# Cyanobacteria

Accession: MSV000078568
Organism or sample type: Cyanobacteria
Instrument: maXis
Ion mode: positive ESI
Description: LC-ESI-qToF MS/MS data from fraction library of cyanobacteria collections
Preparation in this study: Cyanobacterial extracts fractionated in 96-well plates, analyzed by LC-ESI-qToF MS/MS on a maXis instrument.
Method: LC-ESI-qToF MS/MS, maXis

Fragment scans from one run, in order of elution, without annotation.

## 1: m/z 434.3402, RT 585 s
s (20-100%):
182.077 236.162
m (5-20%):
336.252 367.318 221.147 431.271 320.866 183.081 226.951 432.095 415.356 335.239 368.316 367.243 278.171 299.296 432.302 136.073 337.250 189.131 291.160 401.313

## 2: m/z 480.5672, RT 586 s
s (20-100%):
362.232 440.355 307.187 448.128 277.219 140.107 169.046 310.128 177.110 315.107 444.076 433.400 477.340 278.219 323.235 225.075 465.453 163.149 217.097 231.062 193.160 337.202

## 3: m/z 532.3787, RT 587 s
s (20-100%):
529.373 465.223 329.240 363.169 396.222 148.119 529.318 530.424 245.115 159.112 199.094 335.669 522.371 162.088 205.080 360.208 525.759 530.103 149.131 295.014 420.226 434.324

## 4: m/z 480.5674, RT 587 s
s (20-100%):
93.073 477.410 477.353 240.261 410.241 444.202 122.107 360.189 409.371 140.074 419.394 196.025 376.255 400.333 478.383 232.156 151.040 259.204 260.208 128.952 135.113 207.037

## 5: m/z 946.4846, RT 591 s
s (20-100%):
846.342 318.021 847.378 747.321 777.288 913.139 944.495 942.475 228.961 749.291 928.436 930.427 349.281 814.314 605.299 638.247 339.204 499.222 178.001 571.318 632.255 924.539

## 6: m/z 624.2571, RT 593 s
s (20-100%):
622.233 588.255 586.254 587.260
m (5-20%):
621.454 589.249 542.764 355.223 143.078 347.226 484.129 226.121 342.157 412.109 311.287 505.238 565.225 604.163 262.312 476.222 354.264 472.914

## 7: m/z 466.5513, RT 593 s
s (20-100%):
463.304 391.272 463.401 99.119 226.948 371.157 240.884 222.078 464.311 141.053 433.341 464.387 329.242 419.222 463.779 445.229 196.063 349.850 447.424 109.099 417.227 242.022

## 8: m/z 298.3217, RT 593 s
s (20-100%):
184.886 278.223 296.293 103.087 258.275 185.885 296.252 157.102 164.992 277.216 165.962 220.931

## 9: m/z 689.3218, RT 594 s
s (20-100%):
549.283 550.284
m (5-20%):
616.266 686.476 226.952 388.366 571.264 504.247 617.259 686.380 687.525 503.241 599.257 210.063 204.001 373.215 489.896 379.706 284.303 332.231 173.132 485.264

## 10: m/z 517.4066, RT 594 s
s (20-100%):
317.207 318.213
m (5-20%):
371.157 504.478 353.134 386.167 142.111 515.351 452.253 395.453 226.964 209.075 192.099 387.240 173.086 205.083 311.183 277.111 480.065 358.223 515.432 265.166

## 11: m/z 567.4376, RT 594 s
s (20-100%):
362.920 565.440 430.907 158.960 75.960 564.401 319.300 481.331 159.972 184.893 417.374 524.228 547.430 564.544 510.558 531.430 532.443 565.325 565.642 532.377 561.791 478.352

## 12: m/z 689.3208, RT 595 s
s (20-100%):
549.284 571.267
m (5-20%):
550.284 616.273 599.266 645.299 339.195 421.229 687.492 551.293 521.250 499.213 685.434 572.248 600.268 307.075 588.359 228.955 687.299 486.699 598.239 290.281

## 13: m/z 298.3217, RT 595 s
s (20-100%):
276.180 182.151 278.214 219.169 135.138 235.231 296.177 222.214 164.870 184.886

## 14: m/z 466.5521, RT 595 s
s (20-100%):
421.254 401.220 463.773 179.147 226.948 270.316 395.983 278.298 305.146 349.828 356.154 180.102 421.164 423.348 158.102 464.260 464.333 181.054 329.249 379.214 186.100 199.091

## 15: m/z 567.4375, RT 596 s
s (20-100%):
362.929 226.950 565.407 522.316 531.442 451.268 523.338 564.382 284.300 321.327 540.324 346.145 430.911 564.536 363.923 565.335 125.092 209.070 283.254 333.074 500.326 524.205

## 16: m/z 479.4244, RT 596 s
s (20-100%):
477.394 166.044 411.347 231.150 401.301 437.378 211.208 412.350 463.407 270.318 444.797 107.069 349.229 433.342 277.214 441.329 209.185 345.900 439.303 446.373 462.426 233.154

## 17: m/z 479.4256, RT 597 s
s (20-100%):
411.343 477.388 166.048 437.344 477.314 412.345 463.419 347.335 438.334 464.427 450.191 95.087 226.017 319.308 205.129 441.326 256.297 135.078 231.120 404.305 211.133 460.084

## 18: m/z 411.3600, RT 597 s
s (20-100%):
409.328 311.261 298.161 373.870 359.265 219.264 267.202 210.073 291.269 318.291 231.168 211.147 375.222 388.099 270.312 334.303 376.267 337.780 199.147 213.159

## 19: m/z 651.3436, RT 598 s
s (20-100%):
559.268 587.262 560.275 549.276 633.301 550.289 513.231
m (5-20%):
605.285 503.248 578.290 561.283 505.261 473.233 515.241 499.215 579.291 459.225 477.234 422.251 606.273 559.365 448.255

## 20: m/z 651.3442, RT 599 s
s (20-100%):
559.269 560.271 633.305 587.264
m (5-20%):
634.309 588.265 549.284 605.273 503.243 579.292 561.280 473.237 578.289 422.244 550.284 515.241 513.226 577.280 504.246 517.224 500.218 499.212

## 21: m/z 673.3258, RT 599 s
s (20-100%):
599.261 600.265 627.256 610.256 583.264 656.298 601.275 655.286 521.197 443.232 540.893 602.275 670.322
m (5-20%):
584.268 609.249 585.275 526.191 571.232 537.225 374.207 402.797 665.838

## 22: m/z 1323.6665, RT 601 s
s (20-100%):
673.298 674.302
m (5-20%):
675.302

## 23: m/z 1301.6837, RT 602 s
s (20-100%):
651.318 652.321
m (5-20%):
633.308 653.324 634.309
w (0-5%):
559.270 654.326 635.314

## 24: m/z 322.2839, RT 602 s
s (20-100%):
213.118 151.114 125.096 284.284 179.012

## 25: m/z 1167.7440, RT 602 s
s (20-100%):
673.300 674.302
m (5-20%):
675.305 651.317
w (0-5%):
676.307 633.309 672.228 673.420 293.174 577.414 689.314 599.254 271.209 386.055 450.064 1035.237 388.856 728.378 446.125 572.718 852.266 524.828

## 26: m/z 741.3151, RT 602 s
s (20-100%):
673.298 674.300 621.246 695.276
m (5-20%):
627.262 675.305 696.284 599.266 622.249 610.206 697.293 630.313 600.270 178.046 623.249 601.267 583.265 600.696 739.356 628.247 326.219 407.308

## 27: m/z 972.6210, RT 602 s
s (20-100%):
673.301 674.301
m (5-20%):
675.309
w (0-5%):
676.309 601.281 226.951 195.098 333.205 970.475 627.257 655.286 425.345 419.239 296.081 673.162 139.114 656.289 509.238 356.260 809.279

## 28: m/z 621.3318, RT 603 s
s (20-100%):
561.286 562.289 460.228
m (5-20%):
593.278 533.256 461.233 619.288 322.274 617.447 487.241 447.212 459.211 575.269 474.238 590.280 619.436 434.245 594.278 488.249 519.235 462.249 592.270

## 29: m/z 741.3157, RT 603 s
s (20-100%):
673.300 674.301 621.244 695.276 675.307 599.265 627.255 622.241 696.280
m (5-20%):
561.230 739.315 655.279 304.296 713.724 722.085 153.095 434.083 602.297 577.481 459.209 676.313 679.249

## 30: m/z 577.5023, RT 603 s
s (20-100%):
575.465 531.439
m (5-20%):
331.180 532.441 571.904 407.271 168.149 204.107 214.163 348.162 469.247 193.154 291.194 389.771 575.321 575.552 238.909 185.137 351.274 360.189 531.290 183.106

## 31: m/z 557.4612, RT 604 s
s (20-100%):
555.425 555.338 288.717 485.563 428.100 333.208 555.393 519.470 555.776 466.363 257.215 276.237 488.897 515.346 538.378 138.088 553.908 210.139 480.559 125.134 271.891 162.058

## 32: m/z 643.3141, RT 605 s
s (20-100%):
641.457 641.407 539.239 640.403 226.951 137.089 639.400 266.084 325.845 609.384 194.071 357.222 442.875 641.108 294.071 279.185 321.241 540.231 302.284 485.409 505.393 412.250

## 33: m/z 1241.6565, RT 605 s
s (20-100%):
621.307 622.310
m (5-20%):
623.312
w (0-5%):
620.296 643.288 673.303

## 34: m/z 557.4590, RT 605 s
s (20-100%):
555.421 291.200 115.111 442.131 520.341 227.178 515.359 524.864 334.149 519.479 335.220 312.297 382.348 482.812 151.145 554.863 139.107 327.226 357.056 459.136 555.497 394.662

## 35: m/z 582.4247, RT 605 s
s (20-100%):
580.481 413.265 293.133 273.202 450.207 483.363 579.352 178.046 183.101 242.918 181.068 208.069 234.076 513.229 554.418 571.920 136.086 268.312 400.380 579.179 580.355 335.158

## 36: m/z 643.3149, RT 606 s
s (20-100%):
641.453 640.406 641.382 539.240 559.394 641.575 181.084 583.113 614.307 418.122 442.880 172.098 172.968 163.065 149.092 418.896 511.710 540.254 641.274 242.924 327.179 333.200

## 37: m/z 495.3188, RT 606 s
s (20-100%):
226.953 414.273 158.971 297.137 173.128 493.341 383.150 147.113 288.923 263.235 293.205 319.257 365.142 207.101 267.094 382.305 492.547 349.217 364.796 477.398 455.123 267.020

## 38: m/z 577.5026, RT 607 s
s (20-100%):
575.463 226.944 574.394 435.701 573.851 301.240 575.306 320.866 214.151 139.025 495.316 453.286 227.953 263.122 141.022 208.115 424.073 465.048 175.000 223.135 190.093 473.338

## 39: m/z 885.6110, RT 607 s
s (20-100%):
495.297 413.264 496.304
m (5-20%):
414.266 226.954 251.107 497.310 857.128 135.087 498.306 492.549 883.466 531.409 603.630 844.554 199.026
w (0-5%):
370.038 496.402 536.348 883.556 217.058 357.124

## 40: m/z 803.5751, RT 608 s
s (20-100%):
413.266 414.271
m (5-20%):
301.137 226.952
w (0-5%):
413.338 415.100 362.947 302.142 440.379 647.367 280.051 402.373 414.772 645.035 411.140 172.001 670.355 189.022 784.385 298.253 415.313 650.368

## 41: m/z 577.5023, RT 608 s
s (20-100%):
575.463 575.377 442.870 500.446 227.137 474.214 319.175 173.155 306.898 204.095 227.032 459.191 109.101 292.241 308.891 190.044 243.179 288.152 433.370 436.816 468.351 541.351

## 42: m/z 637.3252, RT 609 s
s (20-100%):
578.293 430.919 579.288 559.266 503.248 550.250 362.924 226.948 478.239 477.230 463.214 117.071 549.255 294.945 563.265 564.274 450.242 318.216 141.124 560.283 513.364 222.161

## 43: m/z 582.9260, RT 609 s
s (20-100%):
546.308 581.221 579.485 465.164 579.342 294.180 380.137 580.355 463.316 581.374 129.072 403.684 371.176 378.912 416.358 129.094 273.179 580.397 145.097 407.351 498.391 547.448

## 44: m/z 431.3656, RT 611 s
s (20-100%):
226.951 429.363 429.306 411.364 158.962 428.350 429.059 228.961 107.047 388.843
m (5-20%):
357.293 409.068 429.212 145.101 188.152 273.159 162.083 426.412 109.068 109.100 124.083 320.863

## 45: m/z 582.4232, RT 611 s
s (20-100%):
580.415 579.253 580.496 580.270 579.479 503.235 197.051 320.866 579.363 190.079 548.357 226.955 230.037 434.078 551.255 299.233 555.309 237.103 545.308 507.285 573.217 137.042

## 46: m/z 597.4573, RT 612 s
s (20-100%):
595.378 594.510 526.304 226.950 362.922 99.000 539.454 156.983 182.098 459.882 483.122 444.218 135.122 321.187 551.411 333.175 418.078 173.078 200.094 232.049 359.034 173.128

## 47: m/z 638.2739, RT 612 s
s (20-100%):
636.250 226.948 564.293 567.414 570.415 568.414
m (5-20%):
430.910 602.274 601.278 362.932 579.287 603.277 566.302 600.275 341.197 419.887 569.421 604.280 363.928 559.271 596.046 477.237

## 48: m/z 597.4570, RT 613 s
s (20-100%):
595.379 595.531 562.872 105.071 572.717 173.068 428.280 158.966 353.077 295.941
m (5-20%):
275.209 436.150 374.161 229.117 327.943 431.909 595.854 247.096 418.090 557.605 569.397 241.908

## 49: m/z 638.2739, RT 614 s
s (20-100%):
636.249 578.290
m (5-20%):
567.415 579.292 569.418 600.274 601.281 564.292 430.918 603.270 435.215 226.949 477.227 602.273 566.295 362.927 568.416
w (0-5%):
570.415 463.214 565.280 559.274 561.285

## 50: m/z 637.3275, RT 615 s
s (20-100%):
578.286 579.292 226.950
m (5-20%):
362.926 561.286 564.269 477.229 463.212 478.234 430.916 580.297 577.286 635.513 562.292 449.240 550.258 421.239 565.293 602.273 578.399 563.262 435.220

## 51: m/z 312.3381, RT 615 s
s (20-100%):
309.686 260.173 90.977 292.180 273.021 310.310 147.089 293.270 177.121 310.271 258.858 226.891 281.288

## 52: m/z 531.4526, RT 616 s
s (20-100%):
529.379 494.352 529.424 163.098 420.140 139.149 144.076 176.108 315.185 397.161 273.897 495.321 464.303 374.220 414.667 529.306 283.174 316.200 341.668 454.003 430.925 221.050

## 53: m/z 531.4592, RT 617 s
s (20-100%):
226.951 529.394 529.315 528.379 158.959 529.816 298.287 376.185 298.156 222.161 377.163 271.074 254.141 496.311 446.305
m (5-20%):
256.963 453.782 513.391 235.140 500.655 529.257 461.403

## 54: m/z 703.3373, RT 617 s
s (20-100%):
598.244 226.951 616.294 430.918 615.294 615.257 431.910 566.900 543.273 158.962 362.917 498.901 544.280 629.300 547.272 614.257 634.877 279.135 699.754 643.277 362.891 579.279

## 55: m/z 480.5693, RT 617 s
s (20-100%):
441.302 396.253 445.084 460.382 477.384 478.418 188.095 242.896 291.228 454.219 343.122 478.140 453.325 123.114 459.844 371.157 105.067 285.207 424.057 435.340 439.357 149.133

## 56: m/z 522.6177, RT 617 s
s (20-100%):
320.867 491.442 388.845 519.441 260.102 355.066 520.442 376.336 175.145 485.356 269.198 93.069 519.338 341.300 462.712 482.298 315.191 202.084 346.797 373.130 383.283 184.887

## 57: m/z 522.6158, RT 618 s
s (20-100%):
184.885 451.153 270.317 519.418 340.289 519.311 450.257 388.856 513.698 226.950 179.174 360.661 156.076 185.889 123.121 184.979 298.167 281.201 475.289 194.934 199.166 223.090

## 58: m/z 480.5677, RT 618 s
s (20-100%):
175.129 478.281 477.229 477.386 149.126 411.229 441.294 243.284 153.057 262.144 125.018 226.950 254.969 250.039 478.053 231.210 361.103 464.812 477.765 129.985 228.269 240.168

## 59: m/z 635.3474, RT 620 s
s (20-100%):
561.284 562.292 563.299 362.925 564.309
m (5-20%):
447.218 430.912 460.228 534.248 589.282 535.255 226.950 607.293 633.417 517.256 463.233 487.244 633.459 533.244 565.310 498.904 158.965

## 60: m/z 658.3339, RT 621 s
s (20-100%):
656.379 539.247 656.197 656.270 655.383 469.195 577.218 655.482 264.124 585.289 622.208 319.094 456.841 105.071 457.832 588.311 620.921 113.095 394.132 623.209 581.236 619.201

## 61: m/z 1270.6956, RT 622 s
s (20-100%):
635.322 636.323 637.329
m (5-20%):
634.314
w (0-5%):
226.953 658.301 638.336 271.143 601.300 621.287 710.430 611.199 362.938 673.272 657.302 425.234 626.293 634.799 394.116 636.486 691.141 1018.799

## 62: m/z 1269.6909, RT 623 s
s (20-100%):
635.319 636.318 637.328 634.309
m (5-20%):
226.956 657.309 635.202 838.854 488.782 232.146 638.325 891.679 785.533 174.121 857.343 403.208 623.154 460.083 524.375 1240.181 229.078 440.287

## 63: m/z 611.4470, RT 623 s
s (20-100%):
609.307 577.270 373.268 541.276 602.784 333.019 608.755 550.283 185.131 232.905 291.193 383.200 511.417 222.193 298.211 609.908 169.118 501.394 609.497 239.958 349.143 543.126
